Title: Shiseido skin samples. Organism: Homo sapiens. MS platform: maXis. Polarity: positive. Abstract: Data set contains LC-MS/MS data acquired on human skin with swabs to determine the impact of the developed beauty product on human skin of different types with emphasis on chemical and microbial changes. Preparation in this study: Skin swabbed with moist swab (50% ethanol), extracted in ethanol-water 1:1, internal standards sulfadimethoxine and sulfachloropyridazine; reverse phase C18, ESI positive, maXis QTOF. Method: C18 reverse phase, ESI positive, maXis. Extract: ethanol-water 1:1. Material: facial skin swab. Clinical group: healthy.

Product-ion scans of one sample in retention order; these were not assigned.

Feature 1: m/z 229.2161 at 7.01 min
185.9034  1000, 201.1117  271, 210.9773  721, 212.9445  558, 217.0835  264, 221.0495  450

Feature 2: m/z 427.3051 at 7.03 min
98.0420  88, 207.0985  66, 262.9299  64, 269.2247  71, 272.9235  91, 302.8723  63, 322.3790  78, 325.2051  118, 343.2278  78, 347.3158  78, 360.8772  80, 364.2878  89, 381.2269  150, 383.8663  93, 399.2502  89, 409.2057  93, 416.2737  92, 427.3007  1000

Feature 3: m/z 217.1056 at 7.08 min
118.1565  24, 155.0020  90, 187.0761  110, 206.1260  154, 217.1057  1000

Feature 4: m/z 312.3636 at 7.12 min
195.1422  6, 230.9315  20, 236.8982  33, 276.8967  25, 283.1920  21, 287.1385  27, 293.1796  57, 295.1903  18, 297.2742  21, 312.3619  1000

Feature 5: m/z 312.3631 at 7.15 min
209.9597  6, 210.8779  34, 217.1243  19, 217.1430  23, 231.1442  30, 275.9187  31, 278.1941  30, 285.8939  35, 292.9730  8, 293.1699  52, 294.2447  6, 295.8111  12, 296.1541  19, 302.3302  6, 302.9135  25, 312.3630  1000

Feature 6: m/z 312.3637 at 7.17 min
151.0098  32, 177.0967  28, 197.9030  6, 199.1376  22, 253.9027  25, 271.9261  28, 282.7034  6, 283.8972  23, 292.9416  25, 293.1715  24, 294.2824  31, 295.2062  23, 301.9049  37, 308.9113  24, 312.3622  1000

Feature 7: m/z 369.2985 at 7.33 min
173.1339  58, 245.8738  12, 277.0909  53, 293.1513  18, 298.8606  63, 302.8823  80, 336.8808  65, 342.2444  65, 360.3634  82, 365.6787  46, 367.2886  125, 369.2953  1000

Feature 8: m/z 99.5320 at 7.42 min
79.0187  303, 88.0229  388, 99.5294  1000

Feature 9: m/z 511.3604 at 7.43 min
223.9440  92, 263.1194  65, 320.2079  75, 327.1926  59, 368.8747  56, 387.2650  65, 392.8091  73, 394.8326  59, 408.3509  70, 451.9896  56, 472.8216  67, 498.4921  86, 500.4809  59, 507.4919  83, 508.0108  66, 508.3529  56, 509.8410  89, 511.3636  1000

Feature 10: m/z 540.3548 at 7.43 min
89.0659  153, 90.0621  91, 133.0916  90, 197.0787  88, 207.0495  106, 265.2586  139, 306.8745  111, 312.9639  156, 340.3229  85, 372.2282  85, 403.4502  106, 432.7817  114, 507.5108  169, 510.9871  92, 520.7568  119, 529.3901  116, 537.3361  88, 540.3580  1000

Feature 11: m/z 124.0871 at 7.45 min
108.0685  150, 124.0876  1000

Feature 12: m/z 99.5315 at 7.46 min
79.0200  278, 88.0238  993, 97.0291  1000

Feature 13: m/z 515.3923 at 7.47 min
111.0731  84, 133.0839  131, 143.1062  103, 219.0991  70, 285.2773  71, 347.2546  71, 350.6806  79, 360.2659  68, 367.1790  76, 383.2779  68, 384.2722  73, 391.9113  73, 427.2975  71, 485.1338  83, 495.2827  73, 512.3605  169, 513.3575  143, 515.3960  1000

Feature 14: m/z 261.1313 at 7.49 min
191.9958  42, 202.8934  135, 220.0733  69, 220.9203  24, 231.9824  47, 243.2337  86, 261.1319  1000

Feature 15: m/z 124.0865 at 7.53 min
105.0010  127, 124.0885  1000

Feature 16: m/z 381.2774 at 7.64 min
169.0978  66, 183.1231  47, 247.0840  39, 272.2574  88, 278.8629  42, 291.2854  73, 297.2215  16, 301.9169  116, 321.1188  63, 323.8410  32, 324.3266  80, 333.8485  46, 362.8593  63, 366.2462  31, 381.2748  1000

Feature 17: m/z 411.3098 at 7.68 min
172.9920  1000, 231.7374  211, 344.8091  684, 394.2323  516, 409.2823  673

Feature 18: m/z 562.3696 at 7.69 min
95.0908  92, 102.0646  89, 136.9158  74, 177.1159  97, 224.9324  86, 233.1771  72, 239.1469  68, 283.2607  92, 344.7488  68, 351.2303  74, 426.3554  67, 432.8162  76, 525.8442  81, 527.3806  106, 551.3946  83, 559.3596  118, 559.4030  78, 562.3676  1000

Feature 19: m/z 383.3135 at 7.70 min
83.0269  8, 131.0034  40, 135.0805  25, 161.0564  18, 205.0132  27, 223.1482  9, 241.2020  34, 252.0639  25, 254.2480  32, 339.2148  16, 339.2538  27, 339.3419  27, 343.2161  16, 354.7490  12, 377.7912  27, 380.4130  21, 381.2970  94, 383.3117  1000

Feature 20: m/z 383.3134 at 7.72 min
181.0975  20, 214.2595  22, 257.1175  17, 322.2060  20, 323.2935  18, 338.3380  14, 339.3482  19, 349.8682  20, 354.9402  26, 359.1925  23, 360.2284  9, 364.3203  16, 381.2393  16, 381.2974  64, 383.3139  1000

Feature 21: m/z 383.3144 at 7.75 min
191.0000  103, 197.0432  21, 197.1283  46, 213.1194  84, 215.0341  101, 270.3157  86, 321.2042  86, 337.1470  88, 338.3995  90, 339.2196  86, 341.1653  86, 343.2025  51, 357.2282  89, 360.8493  118, 367.0286  75, 381.2388  66, 381.3529  50, 383.3123  1000

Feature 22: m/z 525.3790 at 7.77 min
184.0770  8, 211.0901  11, 227.9883  8, 262.9489  10, 313.2769  10, 325.1841  5, 325.2944  7, 345.2734  6, 389.2768  5, 460.8129  5, 487.3591  8, 493.8193  7, 498.9804  10, 512.5063  9, 522.6349  8, 523.3574  119, 525.3757  1000

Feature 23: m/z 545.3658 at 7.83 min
99.0816  55, 157.1202  27, 157.1391  49, 176.1428  33, 205.1950  23, 227.2201  26, 293.0822  21, 371.2406  25, 418.2357  37, 451.2342  20, 498.4969  43, 504.3398  21, 525.1191  30, 528.2922  21, 530.8047  31, 542.8673  70, 543.3903  433, 545.3657  1000

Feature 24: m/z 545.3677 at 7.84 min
81.0294  20, 95.0827  27, 157.1200  32, 213.1101  25, 226.2170  28, 352.8848  25, 371.2353  23, 447.2903  34, 485.3212  18, 485.3956  19, 486.4224  18, 505.3404  45, 510.1335  31, 524.3392  27, 542.5861  24, 542.8922  23, 543.3842  372, 545.3696  1000

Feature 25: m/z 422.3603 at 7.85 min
288.9183  200, 295.1917  112, 301.8854  138, 308.8990  149, 342.8630  116, 360.8596  169, 378.8602  130, 382.2883  31, 386.8814  94, 401.8031  105, 420.3907  136, 422.3604  1000

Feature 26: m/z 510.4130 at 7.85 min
89.0577  74, 189.1107  70, 247.0844  83, 297.2768  69, 300.7926  61, 325.8793  85, 326.9411  65, 330.9834  60, 337.1006  84, 386.4713  79, 433.9441  51, 482.8148  80, 491.3449  50, 492.4457  65, 492.8474  63, 498.4754  74, 507.4992  86, 510.4121  1000

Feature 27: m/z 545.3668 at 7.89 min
125.1281  24, 157.0937  24, 181.0842  22, 233.1708  30, 245.1554  24, 255.2234  27, 273.2097  25, 340.9176  24, 387.2067  28, 391.8600  23, 447.2874  23, 524.3528  26, 528.4585  24, 529.3276  22, 542.3821  35, 543.2284  25, 543.3829  241, 545.3677  1000

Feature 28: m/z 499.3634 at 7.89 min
127.1153  74, 229.0524  59, 229.0848  64, 362.1671  59, 373.7963  53, 388.7549  43, 390.8676  73, 412.3270  43, 424.3304  29, 437.3228  30, 441.2133  86, 448.0001  38, 478.7969  84, 481.3593  41, 497.3422  127, 499.3611  1000

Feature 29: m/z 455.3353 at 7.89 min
133.8434  14, 154.9414  14, 193.0049  72, 206.2046  54, 281.0825  41, 290.1543  77, 327.2961  26, 382.3562  39, 399.3148  41, 434.7861  48, 453.3167  47, 453.3582  50, 455.3353  1000

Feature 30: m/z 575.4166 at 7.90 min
261.1538  57, 266.1644  70, 311.2859  78, 311.3502  74, 418.2976  86, 438.4102  52, 461.3078  74, 490.8473  64, 501.3730  59, 502.3091  59, 539.7511  58, 543.3857  187, 545.3989  76, 572.4330  100, 572.5158  59, 573.3581  71, 573.4348  1000, 575.4085  302

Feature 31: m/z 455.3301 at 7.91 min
172.1141  133, 315.9543  35, 384.8425  149, 387.2543  124, 422.8419  49, 451.0127  35, 451.8155  53, 455.3336  1000

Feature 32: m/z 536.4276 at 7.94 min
107.0497  64, 157.0495  90, 206.1390  111, 269.1099  57, 283.2670  54, 311.3092  86, 312.2964  51, 331.3271  16, 383.0945  67, 459.0899  53, 515.2776  62, 516.7706  64, 518.8058  53, 525.8984  36, 528.3662  70, 533.6559  87, 536.4315  1000

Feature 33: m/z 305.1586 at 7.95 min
239.0853  82, 281.9017  65, 305.1562  1000

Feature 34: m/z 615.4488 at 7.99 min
291.2111  44, 325.1584  33, 369.2448  49, 453.9517  41, 511.3976  39, 517.3741  42, 527.9640  60, 533.3362  39, 545.0542  47, 600.0304  49, 612.2098  50, 612.7180  139, 613.0529  42, 613.1443  37, 613.4009  36, 613.4955  35, 613.8947  34, 615.4482  1000

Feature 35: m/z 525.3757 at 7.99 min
286.2867  38, 305.0194  77, 311.2926  65, 374.9470  71, 393.3164  52, 418.0451  27, 418.2646  22, 430.3394  79, 430.4787  39, 460.8524  75, 467.3499  43, 489.3486  68, 505.2427  23, 507.4308  122, 509.5006  95, 511.5112  75, 523.3691  77, 525.3755  1000

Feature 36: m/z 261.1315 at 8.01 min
214.9376  118, 238.9280  102, 243.1623  105, 261.1320  1000

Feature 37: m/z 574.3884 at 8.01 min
101.1061  34, 157.1212  27, 215.1664  45, 235.1627  35, 295.1976  25, 333.1898  37, 415.0545  32, 422.8130  30, 447.0055  36, 453.2271  29, 541.0107  29, 548.5118  38, 553.3627  48, 560.8080  26, 571.4167  292, 572.4171  158, 572.6468  43, 574.3843  1000

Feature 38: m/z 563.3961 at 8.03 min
99.0807  391, 115.0750  192, 117.0908  271, 157.1216  1000, 158.1265  158, 215.1684  678, 235.1638  151, 293.1859  215, 329.1848  166, 401.8474  151, 429.2646  178, 430.2885  206, 458.7949  151, 469.8325  153, 487.3248  164, 549.0084  162, 561.3881  197, 563.3990  150

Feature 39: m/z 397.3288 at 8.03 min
276.8196  22, 296.2969  66, 328.9031  44, 329.8759  42, 349.1827  51, 395.3137  60, 397.3302  1000

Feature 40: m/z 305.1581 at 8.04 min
232.9536  62, 249.8384  104, 260.0455  68, 285.2780  94, 305.1592  1000

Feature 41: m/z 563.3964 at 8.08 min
82.0337  229, 115.0829  328, 117.0910  290, 118.0979  242, 133.0910  318, 157.1216  1000, 175.1289  602, 215.1430  233, 231.1618  226, 264.2267  236, 311.2844  252, 312.3106  331, 313.2109  325, 371.2416  229, 403.7452  296, 498.8003  439, 559.3702  261, 561.3958  382

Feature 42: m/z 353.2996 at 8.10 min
222.9215  154, 236.9313  157, 284.8193  266, 305.0652  260, 331.3027  1000, 341.1723  330, 346.8976  192, 349.3129  253, 351.2455  202, 351.2858  372, 353.3022  526

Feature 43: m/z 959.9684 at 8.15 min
81.0321  192, 337.3142  116, 418.4659  57, 587.5745  135, 595.3406  123, 766.6213  127, 791.0230  133, 804.6440  104, 814.5768  49, 816.6828  61, 826.7135  91, 873.5477  213, 884.6398  93, 946.8876  59, 956.4070  108, 957.9957  101, 958.3546  148, 959.9697  1000

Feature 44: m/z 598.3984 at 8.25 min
99.0795  162, 109.1037  101, 118.9694  87, 157.1325  101, 177.1152  139, 261.1318  105, 284.1403  119, 284.8087  104, 297.3141  105, 389.2497  91, 407.2457  86, 415.2551  130, 428.1825  95, 438.3781  96, 532.9253  99, 544.6962  75, 545.4267  86, 598.3987  1000

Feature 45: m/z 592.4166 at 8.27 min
99.0969  514, 101.1065  347, 117.0912  1000, 215.1721  278, 235.1637  278, 246.1429  344, 271.1512  317, 332.2499  290, 353.2198  232, 359.8431  290, 371.2409  351, 460.8290  521, 488.3307  224, 495.0664  228, 527.3602  259, 530.8164  278, 585.4036  239, 589.4265  409

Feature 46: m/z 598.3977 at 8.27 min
157.1243  128, 175.1307  253, 302.8448  264, 312.2928  163, 332.2352  220, 401.2642  128, 419.2703  168, 429.2789  177, 442.3403  190, 442.7642  228, 455.3234  179, 489.1165  147, 513.7689  101, 536.8290  215, 537.6393  114, 595.3817  152, 596.2576  209, 598.3943  1000

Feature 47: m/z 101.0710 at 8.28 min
88.0223  221, 101.0699  1000

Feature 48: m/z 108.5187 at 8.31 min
97.0605  1000, 97.2313  722

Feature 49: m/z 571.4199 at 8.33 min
117.0924  134, 182.0914  119, 221.1421  123, 301.2751  93, 371.2018  246, 420.8193  100, 429.3157  512, 458.8319  104, 460.8170  160, 471.3319  913, 472.3351  235, 480.8365  94, 501.4335  107, 537.0063  93, 537.5441  187, 539.5136  98, 569.4081  149, 571.4124  1000

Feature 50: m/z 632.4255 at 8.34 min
99.0815  41, 117.0952  27, 158.1278  24, 213.1189  27, 215.1635  38, 321.3459  33, 364.0867  36, 422.7269  25, 476.7537  25, 519.2670  29, 566.7951  35, 600.4181  46, 624.4944  25, 629.4634  78, 629.9885  35, 630.4560  34, 630.6218  35, 632.4269  1000

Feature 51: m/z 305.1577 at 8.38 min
162.9101  78, 238.8999  19, 263.8921  57, 286.8055  60, 305.1570  1000

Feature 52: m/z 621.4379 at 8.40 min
81.0283  354, 99.0828  328, 101.0945  303, 115.0783  298, 117.0893  550, 157.1226  1000, 158.1261  360, 175.1377  232, 206.1407  706, 215.1620  575, 233.1756  258, 235.1570  303, 273.2018  303, 291.2167  353, 295.1852  385, 429.2768  264, 487.3264  261, 603.4073  252

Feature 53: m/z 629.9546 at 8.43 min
101.0971  288, 157.1213  449, 223.1571  161, 235.1619  157, 255.2653  167, 265.2529  250, 293.2018  472, 310.3027  165, 347.1725  165, 371.2351  261, 382.3014  159, 429.2886  167, 487.3575  274, 513.0206  167, 529.3706  1000, 530.3632  188, 611.4128  163, 623.1164  165

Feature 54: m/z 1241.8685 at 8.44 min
385.2147  90, 402.2935  85, 478.3054  64, 649.3187  78, 675.4664  87, 738.5375  67, 778.4662  111, 951.5358  61, 1096.5183  52, 1103.5131  47, 1109.6807  68, 1146.3612  64, 1168.1757  78, 1179.4697  54, 1199.8076  91, 1202.3972  60, 1207.0089  87, 1241.8678  1000

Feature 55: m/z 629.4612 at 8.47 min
99.0809  187, 189.0912  132, 240.9153  128, 294.8997  154, 302.1247  208, 327.1431  142, 349.2595  128, 382.8397  113, 469.3642  136, 487.3564  218, 488.3528  115, 529.3705  1000, 530.3705  333, 531.3738  204, 599.4202  276, 626.4224  158, 626.5356  123, 629.4587  992

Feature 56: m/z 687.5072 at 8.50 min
81.0282  30, 88.0523  50, 157.1249  33, 171.1402  36, 241.2123  53, 287.1409  60, 310.2851  30, 447.2912  39, 447.4535  46, 499.0068  36, 505.3414  31, 515.3604  38, 585.3937  36, 630.3798  50, 654.6759  47, 679.4010  30, 685.5474  52, 687.5027  1000

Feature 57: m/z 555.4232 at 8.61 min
195.1261  24, 227.0411  21, 349.2273  23, 398.8531  27, 417.7697  18, 441.3021  25, 462.7620  24, 472.7677  27, 521.7439  21, 522.3510  19, 529.0032  25, 532.3455  30, 535.9701  23, 538.7131  19, 538.7456  23, 539.4836  21, 553.4172  38, 555.4248  1000

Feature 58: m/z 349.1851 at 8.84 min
273.3108  25, 321.8490  55, 323.0623  25, 346.9991  99, 347.1566  73, 349.1819  1000

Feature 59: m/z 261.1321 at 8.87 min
135.0022  84, 184.0831  49, 203.0300  72, 220.9113  57, 256.8853  70, 261.1313  1000

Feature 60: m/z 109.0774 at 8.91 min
108.0680  196, 109.0776  1000, 109.2696  48
